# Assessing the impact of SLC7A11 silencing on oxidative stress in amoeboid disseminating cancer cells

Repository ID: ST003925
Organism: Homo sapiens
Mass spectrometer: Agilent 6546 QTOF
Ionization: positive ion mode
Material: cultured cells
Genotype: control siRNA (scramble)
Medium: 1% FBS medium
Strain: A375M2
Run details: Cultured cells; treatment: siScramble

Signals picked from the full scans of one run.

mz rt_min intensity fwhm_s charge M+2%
555.437 0.11 1.6e4 6 - -
288.921 0.18 2.0e4 3 - -
220.933 0.18 1.4e4 3 - -
104.106 0.18 1.3e4 3 - -
261.129 0.18 1.3e4 10 - -
569.312 0.18 8.2e3 6 - -
613.338 0.18 8.2e3 4 - -
525.285 0.18 7.5e3 5 - -
475.323 0.18 6.2e3 7 - -
701.388 0.18 4.9e3 5 - -
350.891 0.20 1.4e4 4 - -
134.099 0.20 1.1e4 22 - -
328.896 0.21 1.6e4 5 - -
474.831 0.21 1.6e4 5 - -
458.853 0.21 1.3e4 4 - -
355.366 0.21 7.3e3 4 1 -
266.926 0.21 6.8e3 5 - -
396.882 0.21 5.8e3 5 - -
1085.778 0.21 5.7e3 5 - -
617.327 0.21 5.5e3 7 - -
542.817 0.21 5.1e3 5 - -
322.345 0.21 5.1e3 7 - -
604.788 0.21 4.9e3 4 - -
162.973 0.23 1.9e4 5 - -
218.909 0.23 1.1e4 8 - -
170.927 0.23 1.0e4 5 - -
182.961 0.23 1.0e4 4 - -
215.920 0.23 9.5e3 4 - -
125.986 0.23 8.6e3 8 - -
232.888 0.23 6.6e3 4 - -
350.211 0.23 5.5e3 8 - -
112.006 0.23 5.3e3 5 - -
300.336 0.23 4.3e3 11 - -
140.001 0.25 2.2e4 9 1 -
100.956 0.25 6.7e3 12 - -
220.882 0.25 4.9e3 7 - -
186.006 0.26 2.1e4 8 - -
126.967 0.26 5.8e3 14 - -
382.822 0.26 5.5e3 11 - -
174.877 0.28 1.3e4 15 - -
210.888 0.30 5.2e3 8 - -
320.850 0.31 7.2e3 12 - -
275.867 0.31 4.8e3 8 - -
160.180 0.33 1.8e4 10 1 -
143.153 0.33 1.2e4 10 - -
168.912 0.33 8.5e3 12 - -
252.864 0.35 1.3e4 14 - -
225.903 0.35 4.4e3 12 - -
120.936 0.36 2.0e4 5 - -
282.892 0.36 1.4e4 12 1 -
116.088 0.36 7.8e3 22 - -
366.855 0.36 5.7e3 10 - -
334.845 0.36 4.8e3 9 - -
118.947 0.38 1.0e4 17 - -
224.885 0.38 7.4e3 10 - -
304.886 0.38 7.4e3 7 - -
225.901 0.38 5.7e3 7 - -
236.886 0.38 4.7e3 14 - -
512.778 0.38 4.5e3 14 - -
450.808 0.40 1.1e4 12 - -
233.890 0.40 9.9e3 13 - -
109.942 0.40 7.5e3 14 - -
218.889 0.40 7.4e3 15 - -
340.845 0.40 5.0e3 9 - -
642.737 0.41 6.8e3 10 - -
626.777 0.41 6.2e3 5 - -
100.963 0.41 6.2e3 11 - -
258.881 0.41 5.5e3 14 - -
288.841 0.43 6.8e3 5 - -
185.892 0.43 5.3e3 8 - -
332.857 0.43 4.5e3 10 - -
226.898 0.43 4.4e3 14 - -
255.943 0.45 9.9e3 15 - -
321.871 0.45 6.1e3 10 - -
410.816 0.46 1.0e4 13 - -
456.826 0.46 7.1e3 11 - -
648.754 0.46 6.4e3 8 - -
197.923 0.46 6.1e3 13 - -
107.962 0.46 5.7e3 21 - -
242.916 0.46 5.4e3 12 - -
808.746 0.46 4.7e3 13 - -
434.843 0.48 1.2e4 12 - -
626.769 0.48 1.1e4 11 - -
632.787 0.48 7.4e3 10 - -
824.709 0.48 6.1e3 7 - -
302.891 0.48 5.2e3 18 - -
604.790 0.50 1.6e4 17 - -
394.848 0.50 6.8e3 13 - -
314.877 0.50 5.5e3 11 - -
612.782 0.50 5.1e3 11 - -
196.916 0.51 1.5e4 22 - -
802.732 0.51 8.1e3 13 - -
818.698 0.51 5.1e3 11 - -
808.754 0.51 5.0e3 6 - -
302.895 0.51 4.8e3 11 - -
413.850 0.51 4.7e3 11 - -
780.753 0.53 1.3e4 85 - -
206.929 0.53 6.7e3 13 - -
414.840 0.55 1.3e4 139 - -
118.086 0.55 7.3e3 30 - -
394.872 0.55 7.1e3 34 - -
978.693 0.55 7.1e3 13 - -
207.923 0.55 6.5e3 22 - -
409.854 0.55 5.8e3 6 - -
964.701 0.55 5.0e3 15 - -
396.828 0.55 4.9e3 60 - -
590.802 0.56 1.5e4 57 - -
788.745 0.56 5.2e3 12 - -
490.841 0.58 5.0e3 23 - -
1154.657 0.60 5.0e3 38 - -
398.873 0.61 1.6e4 92 - -
338.882 0.61 5.0e3 37 - -
594.847 0.61 4.5e3 7 - -
126.054 0.63 1.8e4 48 - -
574.835 0.63 1.3e4 59 - -
766.765 0.63 1.2e4 44 - -
750.796 0.63 1.1e4 37 - -
252.143 0.63 8.7e3 47 - -
551.866 0.63 5.1e3 25 - -
402.858 0.63 4.9e3 19 - -
926.760 0.65 1.0e4 32 - -
1254.725 0.65 5.9e3 8 - -
1140.666 0.65 5.1e3 28 - -
200.093 0.65 4.4e3 21 - -
198.962 0.66 1.4e4 25 - -
1080.744 0.66 1.4e4 24 1 -
1118.691 0.66 1.1e4 30 - -
358.881 0.66 1.0e4 40 - -
103.955 0.66 7.0e3 23 - -
178.975 0.66 5.8e3 32 - -
880.819 0.66 5.7e3 9 - -
1138.705 0.66 4.7e3 14 - -
770.808 0.66 4.5e3 9 - -
757.770 0.68 6.0e3 27 - -
1316.629 0.68 4.7e3 37 - -
1278.683 0.68 4.6e3 24 - -
726.838 0.70 1.7e4 39 1 -
1116.710 0.70 1.4e4 41 - -
795.717 0.70 5.1e3 37 - -
926.774 0.70 5.0e3 4 - -
728.818 0.71 1.7e4 29 - -
904.780 0.71 1.2e4 30 - -
1102.732 0.71 8.2e3 6 - -
1294.654 0.71 5.6e3 29 - -
1109.696 0.71 4.6e3 21 - -
918.769 0.73 1.8e4 36 - -
942.728 0.73 1.0e4 35 - -
391.884 0.73 7.5e3 73 - -
1056.785 0.73 4.9e3 16 - -
1122.734 0.73 4.7e3 10 - -
405.845 0.75 1.4e4 52 - -
528.896 0.75 1.2e4 29 - -
956.715 0.75 1.0e4 19 - -
1102.721 0.75 8.9e3 30 - -
392.883 0.75 7.2e3 52 - -
1276.707 0.75 6.2e3 41 1 -
1294.671 0.75 4.4e3 16 - -
1490.606 0.75 4.3e3 15 - -
902.800 0.76 1.4e4 33 1 -
375.904 0.76 9.2e3 73 - -
100.075 0.76 5.9e3 23 - -
1308.639 0.76 5.0e3 44 - -
948.737 0.76 4.7e3 36 - -
581.808 0.78 1.5e4 35 - -
1100.744 0.78 1.0e4 41 1 -
1132.678 0.78 7.8e3 31 - -
1468.637 0.78 6.6e3 37 1 -
568.846 0.78 6.0e3 49 - -
1078.765 0.80 1.2e4 36 - -
1452.680 0.81 5.2e3 12 - -
1430.690 0.81 4.9e3 31 - -
1292.673 0.83 1.0e4 36 - -
1254.728 0.83 6.4e3 32 - -
567.846 0.83 6.1e3 32 1 -
880.822 0.83 6.0e3 25 - -
1490.616 0.83 4.9e3 23 - -
1094.732 0.85 1.2e4 31 - -
1270.694 0.85 6.7e3 23 - -
1118.715 0.85 5.0e3 41 - -
923.008 0.86 1.4e4 79 - -
619.754 0.86 5.4e3 41 - -
1490.628 0.86 4.5e3 40 - -
779.745 0.86 4.3e3 27 - -
940.748 0.88 1.5e4 52 - -
704.859 0.88 6.8e3 31 - -
110.939 0.88 5.6e3 41 - -
594.834 0.88 5.3e3 11 - -
109.004 0.90 4.6e3 33 - -
1330.618 0.90 4.6e3 42 - -
356.892 0.91 9.6e3 62 - -
160.964 0.91 6.5e3 50 - -
1276.715 0.91 5.5e3 10 - -
971.679 0.91 4.5e3 36 - -
956.717 0.93 1.2e4 40 - -
924.782 0.93 1.1e4 51 1 47
114.091 0.93 7.3e3 23 - -
766.777 0.93 7.1e3 7 - -
1270.692 0.93 5.1e3 15 - -
1138.712 0.93 4.9e3 19 - -
748.820 0.95 1.2e4 51 - -
